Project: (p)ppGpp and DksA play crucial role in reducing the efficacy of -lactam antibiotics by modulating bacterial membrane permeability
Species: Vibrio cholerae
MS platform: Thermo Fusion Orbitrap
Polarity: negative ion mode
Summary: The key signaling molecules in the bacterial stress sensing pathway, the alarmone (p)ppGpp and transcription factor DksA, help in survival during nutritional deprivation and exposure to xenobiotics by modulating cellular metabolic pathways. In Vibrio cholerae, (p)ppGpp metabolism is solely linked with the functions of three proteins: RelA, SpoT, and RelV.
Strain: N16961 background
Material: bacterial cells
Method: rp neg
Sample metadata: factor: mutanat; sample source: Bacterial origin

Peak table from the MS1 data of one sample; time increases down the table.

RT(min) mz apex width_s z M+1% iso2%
9.80 563.0321 3.4e4 48 - - -
9.80 513.0174 2.7e4 75 - - -
9.80 506.9890 2.7e4 37 - - -
9.80 600.9928 2.7e4 46 - - -
9.80 558.9828 2.4e4 37 - - -
9.80 430.9953 2.4e4 73 - - -
9.80 281.1218 2.3e4 13 - - -
9.80 489.0157 2.3e4 34 - - -
9.80 442.9951 2.2e4 57 - - -
9.80 591.0085 2.1e4 39 - - -
9.80 536.9982 1.9e4 41 - - -
9.80 615.0262 1.4e4 23 - - -
9.83 511.0007 3.4e4 41 - - -
9.83 487.0002 3.3e4 37 - - -
9.83 561.0169 3.1e4 43 - - -
9.83 495.0076 2.7e4 66 - - -
9.83 715.0389 2.7e4 30 - - -
9.83 525.0165 2.6e4 39 - - -
9.83 533.0224 2.6e4 30 - - -
9.83 422.9878 2.2e4 46 - - -
9.83 625.0110 1.9e4 45 - - -
9.83 659.0512 1.8e4 37 - - -
9.83 565.0281 1.8e4 29 - - -
9.83 588.9921 1.8e4 43 - - -
9.83 603.0255 1.6e4 29 - - -
9.83 162.8390 1.6e4 48 - - -
9.83 483.0265 1.6e4 59 - - -
9.83 657.0359 1.5e4 29 - - -
9.83 299.9193 1.4e4 9 - - -
9.83 228.9906 1.4e4 36 - - -
9.83 646.9955 1.4e4 37 - - -
9.83 524.9800 1.3e4 23 - - -
9.83 538.9767 1.2e4 20 - - -
9.86 466.9941 3.0e4 43 - - -
9.86 663.0264 3.0e4 41 - - -
9.86 611.0141 2.7e4 41 - - -
9.86 526.9952 2.6e4 43 - - -
9.86 519.0074 2.6e4 55 - - -
9.86 595.0386 2.5e4 45 - - -
9.86 733.0295 2.5e4 34 - - -
